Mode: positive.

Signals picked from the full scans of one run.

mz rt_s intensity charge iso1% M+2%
571.493 1050 3.5e1 - - -
1221.734 1050 3.1e1 - - -
521.477 1050 3.1e1 - - -
498.503 1050 3.0e1 - - -
484.482 1050 2.5e1 - - -
753.682 1050 2.1e1 - - -
722.409 1050 1.6e1 - - -
665.662 1051 5.6e1 - - -
671.613 1051 5.3e1 - - -
615.560 1051 5.2e1 - - -
577.554 1051 5.1e1 - - -
273.170 1051 5.1e1 - - -
534.500 1051 4.1e1 - - -
598.545 1051 3.8e1 - - -
573.514 1051 3.6e1 - - -
685.627 1051 3.3e1 - - -
729.700 1051 3.3e1 - - -
743.702 1051 2.5e1 - - -
505.442 1051 1.7e1 - - -
877.841 1051 1.2e1 - - -
659.616 1051 5.9e1 - - -
581.584 1051 5.6e1 - - -
697.651 1051 3.9e1 - - -
523.497 1051 3.2e1 - - -
667.696 1051 2.4e1 - - -
782.748 1051 2.4e1 - - -
365.887 1051 1.4e1 - - -
490.438 1051 1.3e1 - - -
591.564 1052 6.0e1 - - -
673.631 1052 5.3e1 - - -
549.514 1052 4.6e1 - - -
639.650 1052 3.8e1 - - -
723.684 1052 3.7e1 - - -
597.619 1052 3.5e1 - - -
626.562 1052 3.4e1 - - -
742.702 1052 3.0e1 - - -
487.363 1052 2.9e1 - - -
565.541 1052 5.9e1 - - -
670.622 1052 5.4e1 - - -
539.530 1052 3.5e1 - - -
558.501 1052 3.1e1 - - -
605.906 1052 2.2e1 - - -
482.465 1052 2.0e1 - - -
513.520 1052 1.1e1 - - -
684.635 1053 4.7e1 - - -
698.647 1053 4.6e1 - - -
508.487 1053 4.1e1 - - -
599.525 1053 4.0e1 - - -
750.713 1053 3.8e1 - - -
758.733 1053 3.0e1 - - -
112.087 1053 1.6e1 - - -
656.609 1053 4.9e1 - - -
643.589 1053 4.6e1 - - -
657.606 1053 4.2e1 - - -
709.660 1053 3.9e1 - - -
741.689 1053 2.2e1 - - -
627.666 1053 2.1e1 - - -
511.496 1053 2.1e1 - - -
525.514 1053 2.0e1 - - -
708.696 1054 6.2e1 - - -
679.673 1054 4.7e1 - - -
600.541 1054 4.5e1 - - -
546.490 1054 3.8e1 - - -
520.485 1054 3.7e1 - - -
585.507 1054 3.2e1 - - -
533.485 1054 2.6e1 - - -
517.446 1054 1.9e1 - - -
669.605 1054 5.3e1 - - -
186.150 1054 4.2e1 - - -
521.483 1054 2.6e1 - - -
794.733 1054 1.6e1 - - -
536.510 1055 5.7e1 - - -
637.635 1055 5.2e1 - - -
587.525 1055 4.8e1 - - -
413.271 1055 4.6e1 - - -
560.523 1055 4.1e1 - - -
766.737 1055 3.2e1 - - -
558.489 1055 2.8e1 - - -
528.538 1055 2.2e1 - - -
717.705 1055 2.2e1 - - -
736.715 1055 4.4e1 - - -
712.660 1055 3.1e1 - - -
542.558 1055 2.7e1 - - -
792.721 1055 2.0e1 - - -
631.595 1056 5.2e1 - - -
273.167 1056 4.8e1 - - -
128.144 1056 4.5e1 - - -
786.720 1056 2.9e1 - - -
304.974 1056 2.8e1 - - -
533.474 1056 2.3e1 - - -
365.891 1056 1.8e1 - - -
102.128 1056 5.7e1 - - -
105.956 1056 5.3e1 - - -
563.522 1056 4.8e1 - - -
637.852 1056 2.0e1 - - -
326.877 1057 3.5e1 - - -
627.561 1057 3.2e1 - - -
523.491 1057 2.7e1 - - -
778.699 1057 2.1e1 - - -
722.420 1057 2.0e1 - - -
508.930 1057 2.0e1 - - -
217.108 1057 1.7e1 - - -
105.953 1057 5.2e1 - - -
685.629 1057 4.2e1 - - -
601.546 1057 4.1e1 - - -
687.652 1057 3.4e1 - - -
544.481 1057 2.5e1 - - -
654.613 1058 5.8e1 - - -
683.630 1058 4.7e1 - - -
622.440 1058 4.5e1 - - -
534.503 1058 3.6e1 - - -
585.520 1058 3.4e1 - - -
603.550 1058 4.2e1 - - -
546.499 1058 3.2e1 - - -
555.553 1058 3.0e1 - - -
763.727 1058 2.5e1 - - -
745.714 1058 2.4e1 - - -
959.574 1058 1.7e1 - - -
705.831 1058 1.4e1 - - -
822.532 1059 5.6e1 - - -
669.617 1059 4.9e1 - - -
1022.660 1059 4.9e1 1 43 -
670.613 1059 4.8e1 - - -
628.565 1059 4.7e1 - - -
750.728 1059 3.8e1 - - -
530.832 1059 3.1e1 - - -
740.702 1059 2.9e1 - - -
584.606 1059 2.6e1 - - -
907.841 1059 2.3e1 - - -
671.610 1059 5.1e1 - - -
1081.805 1059 3.6e1 - - -
641.571 1059 3.6e1 - - -
413.265 1059 3.5e1 - - -
431.920 1059 3.2e1 - - -
570.593 1059 2.8e1 - - -
1550.656 1059 2.6e1 - - -
772.703 1059 2.3e1 - - -
613.535 1060 3.5e1 - - -
752.721 1060 3.1e1 - - -
1414.683 1060 2.8e1 - - -
197.979 1060 2.1e1 - - -
533.484 1060 1.9e1 - - -
1385.697 1060 1.8e1 - - -
945.840 1060 5.0e1 - - -
586.529 1060 4.3e1 - - -
1013.827 1060 4.3e1 - - -
665.676 1060 4.3e1 - - -
1314.749 1060 3.7e1 - - -
731.603 1060 2.9e1 - - -
703.858 1060 2.9e1 - - -
1215.761 1060 2.8e1 - - -
102.091 1060 2.5e1 - - -
803.773 1060 2.3e1 - - -
861.469 1060 1.9e1 - - -
787.665 1060 1.8e1 - - -
609.461 1061 5.4e1 - - -
716.685 1061 5.3e1 - - -
762.719 1061 4.6e1 - - -
738.710 1061 4.3e1 - - -
545.470 1061 2.3e1 - - -
605.898 1061 6.2e1 - - -
938.764 1061 5.4e1 - - -
748.716 1061 5.1e1 - - -
656.599 1061 5.1e1 - - -
1246.761 1061 5.0e1 - - -
615.554 1061 4.6e1 - - -
524.520 1061 4.4e1 - - -
1210.723 1061 3.9e1 - - -
711.664 1061 3.9e1 - - -
1346.682 1061 3.0e1 - - -
530.839 1061 3.0e1 - - -
294.940 1061 2.7e1 - - -
1045.774 1061 2.7e1 - - -
1008.786 1061 2.3e1 - - -
916.853 1061 2.0e1 - - -
782.714 1061 2.0e1 - - -
712.902 1061 1.9e1 - - -
1280.720 1061 1.8e1 - - -
1000.746 1061 1.7e1 - - -
617.572 1062 5.5e1 - - -
537.910 1062 5.3e1 - - -
614.555 1062 5.0e1 - - -
1074.748 1062 4.7e1 - - -
575.527 1062 3.9e1 - - -
597.618 1062 3.7e1 - - -
598.625 1062 3.2e1 - - -
903.731 1062 2.8e1 - - -
520.482 1062 2.5e1 - - -
1450.704 1062 2.4e1 - - -
519.470 1062 2.0e1 - - -
889.721 1062 1.9e1 - - -
568.582 1062 6.3e1 - - -
666.806 1062 4.2e1 - - -
609.456 1062 4.1e1 - - -
535.492 1062 3.3e1 - - -
571.491 1062 3.2e1 - - -
864.781 1062 2.3e1 - - -
870.772 1063 6.2e1 1 37 -
673.894 1063 5.9e1 - - -
877.848 1063 5.6e1 - - -
724.691 1063 5.1e1 - - -
1013.809 1063 4.4e1 - - -
549.518 1063 3.6e1 - - -
572.508 1063 3.5e1 - - -
685.631 1063 2.9e1 - - -
1249.716 1063 2.0e1 - - -
1058.772 1063 1.9e1 - - -
1111.811 1063 1.7e1 - - -
518.470 1063 1.5e1 - - -
720.709 1063 5.6e1 - - -
577.544 1063 4.4e1 - - -
712.664 1063 4.4e1 - - -
666.818 1063 4.4e1 - - -
665.663 1063 4.2e1 - - -
699.640 1063 3.7e1 - - -
549.499 1063 3.5e1 - - -
1278.706 1063 3.1e1 - - -
841.808 1063 2.9e1 - - -
1222.751 1063 2.8e1 - - -
525.522 1063 2.4e1 - - -
854.799 1063 2.1e1 - - -
1082.816 1063 1.7e1 - - -
689.648 1064 5.1e1 - - -
668.627 1064 5.0e1 - - -
629.569 1064 4.1e1 - - -
1006.762 1064 4.1e1 - - -
508.485 1064 3.3e1 - - -
570.600 1064 2.6e1 - - -
506.464 1064 2.4e1 - - -
619.578 1064 6.1e1 - - -
723.680 1064 4.9e1 - - -
640.576 1064 4.3e1 - - -
756.712 1064 3.3e1 - - -
839.833 1064 3.3e1 - - -
338.341 1064 2.7e1 - - -
532.467 1064 2.5e1 - - -
509.483 1064 1.8e1 - - -
932.774 1064 1.7e1 - - -
628.575 1065 5.8e1 - - -
591.555 1065 5.5e1 - - -
537.506 1065 3.5e1 - - -
693.703 1065 3.3e1 - - -
803.786 1065 2.8e1 - - -
834.725 1065 2.8e1 - - -
555.565 1065 2.7e1 - - -
326.874 1065 2.5e1 - - -
939.759 1065 1.9e1 - - -
602.558 1066 6.1e1 - - -
588.552 1066 5.8e1 - - -
579.549 1066 5.5e1 - - -
522.498 1066 4.1e1 - - -
572.518 1066 3.7e1 - - -
1142.725 1066 2.9e1 - - -
567.893 1066 2.1e1 - - -
603.557 1066 5.8e1 - - -
631.585 1066 5.5e1 - - -
563.518 1066 4.7e1 - - -
689.664 1066 3.9e1 - - -
534.496 1066 3.8e1 - - -
597.606 1066 3.5e1 - - -
726.690 1066 3.1e1 - - -
496.486 1066 2.8e1 - - -
598.826 1066 2.0e1 - - -
482.454 1066 1.7e1 - - -
647.621 1067 6.2e1 - - -
659.611 1067 5.5e1 - - -
524.514 1067 5.1e1 - - -
709.727 1067 2.5e1 - - -
786.807 1067 2.2e1 - - -
507.455 1067 2.1e1 - - -
567.565 1067 5.2e1 - - -
657.607 1067 5.0e1 - - -
401.942 1067 5.0e1 - - -
575.523 1067 4.5e1 - - -
822.515 1067 3.8e1 - - -
742.707 1067 3.7e1 - - -
833.650 1067 2.4e1 - - -
540.547 1068 5.5e1 - - -
681.614 1068 4.5e1 - - -
599.528 1068 4.2e1 - - -
547.498 1068 3.1e1 - - -
518.460 1068 2.5e1 - - -
643.593 1068 5.9e1 - - -
117.963 1069 4.7e1 - - -
399.812 1070 3.9e1 - - -
251.874 1070 3.4e1 - - -
370.832 1070 5.6e1 - - -
516.725 1070 3.4e1 - - -
108.963 1070 2.9e1 - - -
163.989 1070 2.0e1 - - -
446.721 1071 3.2e1 - - -
145.932 1072 4.7e1 - - -
280.916 1072 2.1e1 - - -
312.814 1073 4.7e1 - - -
413.732 1073 4.5e1 - - -
397.740 1073 3.3e1 - - -
513.668 1073 1.9e1 - - -
354.836 1073 4.7e1 - - -
174.958 1073 3.6e1 - - -
398.742 1073 2.7e1 - - -
430.730 1073 2.3e1 - - -
414.743 1073 2.0e1 - - -
255.911 1073 2.0e1 - - -
514.677 1073 1.4e1 - - -
133.932 1074 2.1e1 - - -
329.803 1074 1.7e1 - - -
156.969 1075 4.5e1 - - -
434.716 1075 3.1e1 - - -
137.989 1075 2.2e1 - - -
302.890 1075 1.6e1 - - -
453.780 1075 3.9e1 - - -
304.887 1075 3.4e1 - - -
260.878 1075 2.4e1 - - -
166.982 1075 1.1e1 - - -
159.967 1076 6.3e1 - - -
112.960 1076 5.4e1 - - -
149.958 1076 4.1e1 - - -
246.866 1076 3.1e1 - - -
408.790 1076 2.8e1 - - -
140.953 1076 2.6e1 - - -
300.896 1076 2.4e1 - - -
109.022 1076 2.0e1 - - -
171.995 1076 5.8e1 - - -
169.980 1076 5.7e1 - - -
146.975 1076 2.5e1 - - -
127.968 1076 1.8e1 - - -
144.983 1077 2.7e1 - - -
117.936 1077 2.2e1 - - -
199.989 1077 1.9e1 - - -
405.789 1077 1.7e1 - - -
151.951 1077 1.4e1 - - -
126.966 1077 2.9e1 - - -
131.970 1077 2.1e1 - - -
410.787 1077 1.8e1 - - -
572.688 1077 1.6e1 - - -
414.748 1078 5.1e1 - - -
334.870 1078 4.7e1 - - -
136.461 1078 1.5e1 - - -
332.882 1078 1.3e1 - - -
681.566 1078 1.1e1 - - -
210.925 1078 5.5e1 - - -
110.519 1078 3.1e1 - - -
236.950 1078 2.8e1 - - -
185.920 1078 2.5e1 - - -
300.901 1079 1.3e1 - - -
455.765 1079 2.5e1 - - -
134.475 1079 1.7e1 - - -
206.435 1079 1.4e1 - - -
147.969 1080 5.8e1 1 11 -
385.824 1080 5.7e1 - - -
185.963 1080 4.7e1 - - -
336.861 1080 1.7e1 - - -
351.877 1080 1.4e1 - - -
103.956 1080 1.3e1 - - -
144.984 1080 2.6e1 - - -
259.892 1080 2.3e1 - - -
263.865 1080 1.7e1 - - -
191.929 1080 1.7e1 - - -
308.855 1080 1.7e1 - - -
109.019 1080 1.3e1 - - -
125.472 1081 2.2e1 - - -
235.952 1081 1.6e1 - - -
187.957 1081 1.4e1 - - -
115.965 1081 3.6e1 - - -
125.469 1081 1.9e1 - - -
127.458 1081 1.7e1 - - -
269.892 1081 1.1e1 - - -
451.779 1082 1.7e1 - - -
332.889 1082 1.3e1 - - -
334.873 1082 6.0e1 - - -
147.968 1082 4.3e1 - - -
455.770 1082 1.8e1 - - -
415.753 1083 1.8e1 - - -
338.844 1083 4.7e1 1 18 -
185.960 1083 4.0e1 - - -
410.771 1083 3.1e1 - - -
133.972 1083 2.9e1 - - -
408.782 1083 2.5e1 - - -
459.746 1083 1.6e1 - - -
336.870 1083 1.4e1 - - -
124.962 1083 1.2e1 - - -
241.394 1084 1.3e1 - - -
309.844 1084 2.5e1 - - -
236.947 1084 2.3e1 - - -
223.912 1085 2.0e1 - - -
155.985 1085 1.9e1 - - -
276.899 1085 1.6e1 - - -
293.846 1085 6.1e1 - - -
305.870 1085 3.7e1 - - -
310.847 1086 5.0e1 - - -
165.448 1086 4.4e1 - - -
143.961 1086 3.7e1 - - -
160.975 1086 1.1e1 - - -
140.999 1087 1.2e1 - - -
408.789 1087 3.2e1 - - -
156.967 1088 3.1e1 - - -
303.884 1088 2.6e1 - - -
149.955 1088 2.2e1 - - -
115.967 1088 4.2e1 - - -
275.889 1088 2.6e1 - - -
